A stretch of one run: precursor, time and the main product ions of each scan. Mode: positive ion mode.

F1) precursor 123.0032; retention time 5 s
strong (>30%): 123.0022 95.0087
medium (5-30%): 105.0019 86.9550 86.9900 84.9607 90.9530
weak (<5%): 104.9703 90.9784 113.0166 95.9973 90.9022 84.9817 84.9983

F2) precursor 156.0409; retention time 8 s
strong (>30%): 78.9834 156.0405 89.9681 84.9575 56.9648 137.9015 101.9470 128.1274 98.9862 58.9594 110.0053 136.9902
medium (5-30%): 58.0617 119.9530 128.9570 96.9947 128.1612 137.9279 89.9893
weak (<5%): 90.0131

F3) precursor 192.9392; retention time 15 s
strong (>30%): 192.9388
medium (5-30%): 146.9335 174.9863 174.9660 174.9364 58.0634 190.8472
weak (<5%): 183.8784 156.9850 174.9108 146.9672 136.1380 70.0211

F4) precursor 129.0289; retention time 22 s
strong (>30%): 129.0296 100.9316
medium (5-30%): 97.0054 84.9597 100.9529 110.9584 92.9398 126.9772
weak (<5%): 100.9953 98.9353 118.9394 104.0007 85.8669 56.9417 85.0237 92.9580 97.0437

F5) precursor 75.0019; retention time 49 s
strong (>30%): 75.0015 60.9633 65.9750 56.9633 56.9417
weak (<5%): 60.9926 58.3480

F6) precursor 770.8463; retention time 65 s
strong (>30%): 226.9503 362.9252
medium (5-30%): 430.9107 90.9762 158.9635 294.9382 566.8853
weak (<5%): 498.8987 702.8629 499.8986 576.8359 91.9806 227.0045 431.9057 634.8585 770.8436

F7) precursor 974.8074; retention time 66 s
strong (>30%): 974.8094
weak (<5%): 762.7173 906.8201 634.8676 771.3508 431.9089 973.1327 838.8270 872.8047 859.2391

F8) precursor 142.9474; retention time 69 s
strong (>30%): 124.9354 82.9452
medium (5-30%): 125.1186 124.9673
weak (<5%): 124.9876

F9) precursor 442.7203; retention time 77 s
strong (>30%): 442.7159 262.9073 404.8467 404.7977 404.7568
medium (5-30%): 208.8906 206.8959 387.6541 397.2089 406.8547 262.9720 404.8853
weak (<5%): 405.1724

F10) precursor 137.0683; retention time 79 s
strong (>30%): 137.0700 92.0464
medium (5-30%): 120.0449 108.0401

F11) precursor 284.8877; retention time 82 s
strong (>30%): 284.8888
medium (5-30%): 266.8777 187.0576 164.9258
weak (<5%): 246.8676 154.0518 238.8628 267.9546 186.9072 144.0014 164.9504

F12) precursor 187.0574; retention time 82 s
strong (>30%): 186.9080 187.0573

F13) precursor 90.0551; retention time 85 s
strong (>30%): 55.0541
medium (5-30%): 60.9838

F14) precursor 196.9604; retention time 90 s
strong (>30%): 80.9474 98.9832 196.9606
weak (<5%): 178.8649 178.9065 99.8815 179.8580 80.9779 99.0211

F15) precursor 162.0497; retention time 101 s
strong (>30%): 162.0499
medium (5-30%): 60.0817 103.0395 81.9315 62.9793
weak (<5%): 60.0538

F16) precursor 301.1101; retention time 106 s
strong (>30%): 162.0498
medium (5-30%): 180.8981 228.8212 224.9106 164.9219 210.8544 283.0097 180.9741 194.9576 268.8897 139.0498 283.8850 240.8511 224.8697 120.9627
weak (<5%): 162.1589 136.9257 254.9030 256.1017 244.8882 92.0109 283.2471

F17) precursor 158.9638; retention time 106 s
strong (>30%): 158.9634
medium (5-30%): 64.9757
weak (<5%): 141.0561 90.9735 115.0039 95.9535 65.0047 61.0354

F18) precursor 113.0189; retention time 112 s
strong (>30%): 68.9840
medium (5-30%): 77.9725 76.9235
weak (<5%): 69.0182

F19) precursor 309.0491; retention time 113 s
strong (>30%): 173.0121 128.9861 219.0161 135.0017
medium (5-30%): 145.0170 100.9882 218.9309 218.9518 136.0039 201.0077 273.1048 155.0028
weak (<5%): 164.9809 262.9727 146.9967 190.9266 175.0714 56.9659 174.9913 190.9574 220.0021 82.9437

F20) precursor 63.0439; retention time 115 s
strong (>30%): 62.9619

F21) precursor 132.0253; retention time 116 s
strong (>30%): 64.9963 55.0156 56.9654 90.0553 110.9739 111.9718
medium (5-30%): 128.9835 56.0075 86.9554 56.9813 66.9817 100.9886
weak (<5%): 65.0355 111.9938 56.0664 129.0163

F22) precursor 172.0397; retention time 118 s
strong (>30%): 172.0410
medium (5-30%): 84.4000

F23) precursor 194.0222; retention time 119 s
strong (>30%): 194.0206
medium (5-30%): 101.9925 135.0013 149.9175
weak (<5%): 102.0138

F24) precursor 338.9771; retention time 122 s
strong (>30%): 248.9448 142.9481 136.9287 164.9262 226.9612
medium (5-30%): 106.0487 158.9099 201.0483 248.9912 256.9656 186.9124 213.0773 249.0434 128.9836 220.9096 249.0175 212.0738 202.9408
weak (<5%): 230.9643 180.9035 292.8963 284.8470

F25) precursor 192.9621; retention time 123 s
strong (>30%): 192.9598 135.0023 174.9895 128.9835
medium (5-30%): 80.9460 161.0018 142.9867 156.9967 133.0054
weak (<5%): 56.9630 129.0127 100.9880 115.0073 143.0106 117.1155 135.9921 112.9224 172.9893 135.0535 143.0310 80.9705

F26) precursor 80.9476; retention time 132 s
strong (>30%): 80.9476
weak (<5%): 62.9627

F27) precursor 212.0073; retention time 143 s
strong (>30%): 115.9951 83.9869 106.9886 140.9836 70.0621 70.0096 157.0005 149.0001 70.9955 99.0066 135.0022 161.9877 92.9911
medium (5-30%): 147.9924 166.9608 164.9819 69.0662 149.9866 150.9721 68.9975 194.9629 83.0196

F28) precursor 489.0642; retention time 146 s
strong (>30%): 167.9951 254.0311 342.0115 228.0177 256.0091 360.0226
medium (5-30%): 226.0352 298.0184 140.0012 280.0105 200.0219 186.9862 212.0260 468.9583 124.9905 460.9543 236.0188 281.9918 130.0502 304.9008 141.0043 359.9791

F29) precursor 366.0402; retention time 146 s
strong (>30%): 236.9974 132.9870
medium (5-30%): 147.0030 262.0258 131.0063 62.9795 190.9921
weak (<5%): 204.0619 218.9859 174.9951 276.0384 103.0121 84.0422 244.9321 311.9529 169.0235 156.9841 260.9082 192.9759 232.0530 240.0110 152.0182

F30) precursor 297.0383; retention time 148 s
strong (>30%): 167.9963 140.0012
medium (5-30%): 121.9915 130.0472 170.9410 167.0818 220.9510 169.0295 269.0388
weak (<5%): 186.0009 170.1560 297.0384 251.0366 168.0694 204.9903 152.0333

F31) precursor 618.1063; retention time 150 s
strong (>30%): 360.0230
medium (5-30%): 254.0324 256.0147 342.0103 228.0159 152.0317 167.9964 230.9804 298.0206 140.0003
weak (<5%): 385.0540 359.9566 422.9999 212.0193 226.0005 424.0056 489.0624 174.0108 361.8777 361.0226 588.8595 297.0363

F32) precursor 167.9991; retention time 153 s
strong (>30%): 56.9636 121.9891 140.0030 108.9128
medium (5-30%): 94.9781 150.0278 102.9293 122.0283
weak (<5%): 150.0512 140.0295 57.0026 65.9640 140.0542 167.9979

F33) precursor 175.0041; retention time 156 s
strong (>30%): 129.0188 128.9836 139.0006 147.0311 157.0146
medium (5-30%): 130.9990 84.9600 170.9938 142.9162 143.0017 127.0065 87.0060 157.0875 154.9690 156.9272 156.9715 73.0300 139.9555
weak (<5%): 147.0571 129.1035 129.0722 73.0390

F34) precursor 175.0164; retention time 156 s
strong (>30%): 84.9599 100.9904 111.0084 56.9660
medium (5-30%): 138.9996 128.9863 129.0206 154.9695 142.9446 76.9266 126.9692 115.0005 155.9879 130.0474 68.9970 120.9522
weak (<5%): 111.0367 102.9664 96.9981 131.9841 100.0983 77.0215

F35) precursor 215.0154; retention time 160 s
strong (>30%): 136.9311
medium (5-30%): 215.0165 182.9688 196.8952 178.8813 120.9485 88.9514
weak (<5%): 136.9807 196.9296

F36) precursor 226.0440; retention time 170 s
strong (>30%): 226.0448 84.0808
medium (5-30%): 208.0356 139.9635 180.0792 118.9917

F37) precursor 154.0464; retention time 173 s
strong (>30%): 154.0437 111.0377 137.0171 65.9356
medium (5-30%): 137.0844
weak (<5%): 86.0383

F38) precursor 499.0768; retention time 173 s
strong (>30%): 318.0034
medium (5-30%): 423.0728 376.9201 448.7747 136.9314 241.0662 147.0394 226.1313 242.9790 257.9763 417.9317 272.9793 314.8343 355.9747 368.0425 158.9237 164.9305 367.9792 319.0041
weak (<5%): 92.8911 277.8862 418.8291

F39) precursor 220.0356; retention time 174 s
strong (>30%): 86.0968 202.9121 74.0559 157.0149
medium (5-30%): 139.9748 132.9972 115.0372 175.8585 202.0590 188.0778 74.0792

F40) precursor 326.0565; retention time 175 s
strong (>30%): 165.0535 280.1133 272.0340 84.0441 144.0638 248.9717 207.9663 202.0005 233.0263 174.0874 145.0585 99.0528 214.9774 312.0503 257.0728 204.0108 262.1057
medium (5-30%): 181.0568 283.0435 308.1157 148.0739 290.0044

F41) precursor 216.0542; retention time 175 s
strong (>30%): 84.9600 170.0476 56.9638
medium (5-30%): 153.0202 124.0434 86.0979 140.0373 86.0584 109.0299 126.0585 153.0039 216.0558 125.0265 132.0975 154.0634
weak (<5%): 54.9831 126.0169 80.0108 153.1967 153.0849 85.0029 170.1140

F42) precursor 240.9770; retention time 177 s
strong (>30%): 240.9763
medium (5-30%): 142.9469 209.0266 196.9498 118.9203 144.1011 222.9010 194.9617 162.9341
weak (<5%): 204.8843 197.0028 136.9339 143.0019

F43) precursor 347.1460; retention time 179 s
strong (>30%): 216.0533 170.0466 301.1413
medium (5-30%): 82.9419 174.8751 114.0539 320.0298 161.0289 328.8321 278.8928 256.9448 292.9336 189.0085 329.9398 289.9724 311.0168 292.9014 200.0984 133.1054 216.1321 249.8714 190.0131

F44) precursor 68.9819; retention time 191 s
strong (>30%): 56.9632 58.9691
medium (5-30%): 68.9807

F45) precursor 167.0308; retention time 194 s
strong (>30%): 167.0302
medium (5-30%): 134.8853 134.9610 84.9609 149.0193 138.9603
weak (<5%): 148.8635 148.9725 116.9810 88.9513 150.0345 120.9522 130.9632 122.9651 148.9468 121.1125

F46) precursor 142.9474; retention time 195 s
strong (>30%): 142.9467
medium (5-30%): 124.9919 125.0015 115.0046 110.9779
weak (<5%): 74.9280 124.9208 107.0297 122.9344 122.9734 99.0008 100.9919 56.9635 126.1235 84.9592 83.0213 126.0582 124.9632

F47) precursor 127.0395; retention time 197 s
strong (>30%): 95.0079 76.9964 56.9658 92.9934 80.9925 75.0033 90.9787
medium (5-30%): 110.0229 79.0128 76.9260 82.0269 64.9970 68.9787 62.9464 56.0471 82.9792 97.0256 59.0085 109.0263 94.8977
weak (<5%): 109.0409 56.9915

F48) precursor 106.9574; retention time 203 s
strong (>30%): 77.0172 74.9302 88.9530 106.9572
medium (5-30%): 88.9902 59.0088
weak (<5%): 89.0406 89.0169

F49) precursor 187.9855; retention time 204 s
strong (>30%): 187.9858
medium (5-30%): 84.9597 125.9833 141.9783
weak (<5%): 169.9598 142.0146 57.0312 136.9273 155.9200 160.9045 169.9846 56.9627

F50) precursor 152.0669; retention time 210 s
strong (>30%): 106.0644
medium (5-30%): 134.0604 59.0729 103.0048 94.0626 58.0629 135.0315 119.9642 124.0746 56.9398 107.0484
weak (<5%): 136.9296 87.9551 137.0995 57.0556 120.9550 118.9198 58.9576 119.0072 88.9071 136.0352 83.9755

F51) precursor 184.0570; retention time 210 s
strong (>30%): 184.0583
medium (5-30%): 163.8884 138.9310 155.9452
weak (<5%): 74.9312 166.0547 152.9471 166.9070 163.9371

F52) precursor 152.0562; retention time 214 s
strong (>30%): 136.0376 58.0622 133.9582
medium (5-30%): 134.0618

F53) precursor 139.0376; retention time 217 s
strong (>30%): 74.9304 121.0390 79.0206
medium (5-30%): 106.9446 102.9984 93.0427 84.9597 107.0293 88.9508 120.9519 90.9919 94.0267 75.0007 68.9817
weak (<5%): 80.9433 95.0334 74.9720 106.9825 107.0013

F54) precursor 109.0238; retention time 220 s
strong (>30%): 109.0240 76.9282
medium (5-30%): 79.0132 90.9789 78.9823 58.9543 93.0107 84.9583 91.0226
weak (<5%): 80.9908 76.9997 93.0360

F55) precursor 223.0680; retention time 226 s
strong (>30%): 163.0356 145.0249 156.9761
medium (5-30%): 88.9639 177.0525 76.9632 119.0062 101.0200 118.9822 187.0927 153.0395 160.9763 152.8968 204.9078 127.0143 113.0196 174.8745 204.9677 137.0180 78.9956 131.0311 107.0869

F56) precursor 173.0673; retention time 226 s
strong (>30%): 98.9924 68.9817
medium (5-30%): 136.9308 69.0690 124.9613 141.0195 86.9915 141.0026 154.9710 114.9446
weak (<5%): 128.9444 86.9529 96.9581 140.9506 84.9593 57.0703 106.9456 69.0092 67.0519 137.0437 99.0386 125.9604

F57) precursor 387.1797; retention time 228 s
strong (>30%): 179.0127 283.0952
medium (5-30%): 321.0268 216.0517 333.9043 247.1212 318.8927 262.0182 125.0308 283.0661 318.9693 348.8429 287.8509 244.0630 164.9337
weak (<5%): 323.7893 308.9607 351.7206 143.0354 322.9249 201.0796 308.9918

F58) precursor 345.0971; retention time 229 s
strong (>30%): 241.0127 181.0089 223.0027 290.9235 245.0102
medium (5-30%): 170.0555 241.0485 308.8590 294.8660 222.9155 240.8985 265.9866 158.9048 299.8714 246.9229 312.8778 263.0555 222.9333 266.9046 136.0732 259.9131 276.8791

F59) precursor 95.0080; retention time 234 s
strong (>30%): 95.0082
medium (5-30%): 92.9927 76.9640 76.9269
weak (<5%): 76.9953 62.9824

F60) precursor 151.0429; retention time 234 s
strong (>30%): 151.0461 133.0263
medium (5-30%): 118.9834 132.9547 132.8874 132.9008 88.9977
weak (<5%): 84.9598 122.9513 88.9655 120.9820 89.0595 133.0640 122.9282 132.9784

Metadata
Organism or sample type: Mus musculus
Mass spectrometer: 6545 Q-TOF LC/MS
Material: bronchoalveolar lavage fluid
Treatment: no ARDS, untreated
Extract: chloroform-methanol-water (1:3:1)
Health: healthy
Latitude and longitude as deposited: 40.00 N, 83.02 W
Project: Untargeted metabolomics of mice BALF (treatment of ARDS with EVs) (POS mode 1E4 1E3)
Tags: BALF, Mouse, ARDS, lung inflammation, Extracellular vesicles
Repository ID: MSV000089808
